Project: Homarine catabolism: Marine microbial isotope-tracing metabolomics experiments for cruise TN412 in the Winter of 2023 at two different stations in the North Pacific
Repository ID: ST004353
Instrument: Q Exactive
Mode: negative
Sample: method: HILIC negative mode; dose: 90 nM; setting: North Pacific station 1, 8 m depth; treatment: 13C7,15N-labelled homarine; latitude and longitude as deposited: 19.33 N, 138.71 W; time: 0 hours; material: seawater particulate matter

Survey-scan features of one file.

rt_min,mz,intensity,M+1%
1.02,87.019,4.3e4,-
1.02,419.875,3.6e4,-
1.03,347.886,5.9e4,-
1.08,61.005,6.2e4,-
1.08,129.055,5.0e4,-
1.08,113.023,3.3e4,-
1.09,91.029,1.6e5,-
1.09,82.040,1.6e5,-
1.09,100.039,4.3e4,-
1.12,61.036,8.5e4,-
1.12,228.070,4.2e4,-
1.12,268.925,3.0e4,-
1.14,473.283,5.1e4,-
1.17,78.918,3.9e4,-
1.17,222.970,2.9e4,-
1.18,61.017,6.7e4,-
1.20,250.036,3.1e4,-
1.20,96.976,2.2e4,-
1.21,165.040,5.5e4,-
1.21,130.998,4.4e4,-
1.21,114.019,4.2e4,-
1.21,206.163,3.3e4,-
1.21,419.874,2.7e4,-
1.23,61.002,1.3e5,-
1.23,239.060,3.6e4,-
1.25,109.040,2.2e5,-
1.25,91.029,1.7e5,-
1.25,94.992,4.4e4,-
1.26,145.983,3.6e4,-
1.28,61.027,7.1e4,-
1.28,207.945,4.9e4,-
1.28,325.185,3.4e4,-
1.28,123.766,2.5e4,-
1.29,473.283,4.2e4,-
1.29,100.039,3.5e4,-
1.31,284.268,1.3e5,-
1.31,239.113,3.3e4,-
1.32,249.046,2.6e4,-
1.34,61.998,1.0e5,-
1.34,265.148,8.2e4,-
1.34,429.073,4.3e4,-
1.35,377.983,4.2e4,-
1.37,315.064,8.9e4,-
1.37,365.061,8.5e4,-
1.37,170.996,3.5e4,-
1.37,226.993,3.3e4,-
1.37,80.916,3.0e4,-
1.38,103.003,3.3e4,-
1.38,129.055,3.1e4,-
1.38,90.970,2.8e4,-
1.40,109.941,4.2e4,-
1.41,445.212,3.9e4,-
1.43,301.048,1.9e5,-
1.43,387.170,9.6e4,-
1.44,287.033,1.1e5,-
1.44,221.155,5.5e4,-
1.44,440.861,4.5e4,-
1.48,309.171,1.2e5,-
1.49,61.115,1.9e5,-
1.49,237.036,1.5e5,-
1.49,212.017,7.1e4,-
1.51,214.080,2.3e5,-
1.51,141.000,1.5e5,-
1.51,227.202,8.0e4,-
1.51,283.638,6.2e4,-
1.51,212.876,5.7e4,-
1.51,211.278,5.1e4,-
1.51,236.105,4.2e4,-
1.51,250.037,3.5e4,-
1.52,212.132,6.2e4,-
1.52,79.956,2.7e4,-
1.54,138.910,4.0e4,-
1.54,123.766,3.3e4,-
1.55,61.027,8.9e4,-
1.57,185.154,7.3e4,-
1.57,61.004,6.6e4,-
1.57,203.013,4.1e4,-
1.58,329.128,9.4e4,-
1.58,401.088,9.2e4,-
1.58,165.040,5.2e4,-
1.60,118.992,1.8e5,-
1.60,148.112,5.2e4,-
1.60,117.018,3.9e4,-
1.61,61.017,7.9e4,-
1.61,227.092,6.1e4,-
1.61,187.133,4.1e4,-
1.61,72.008,3.2e4,-
1.64,225.113,5.4e4,-
1.64,173.005,5.4e4,-
1.66,288.998,4.8e4,-
1.66,311.169,4.5e4,-
1.66,313.910,3.6e4,-
1.67,103.003,4.0e4,-
1.69,173.118,1.0e5,-
1.70,313.145,4.6e4,-
1.70,459.188,4.0e4,-
1.70,95.975,2.9e4,-
1.70,273.918,2.9e4,-
1.72,82.040,3.7e4,-
1.73,199.097,6.3e4,-
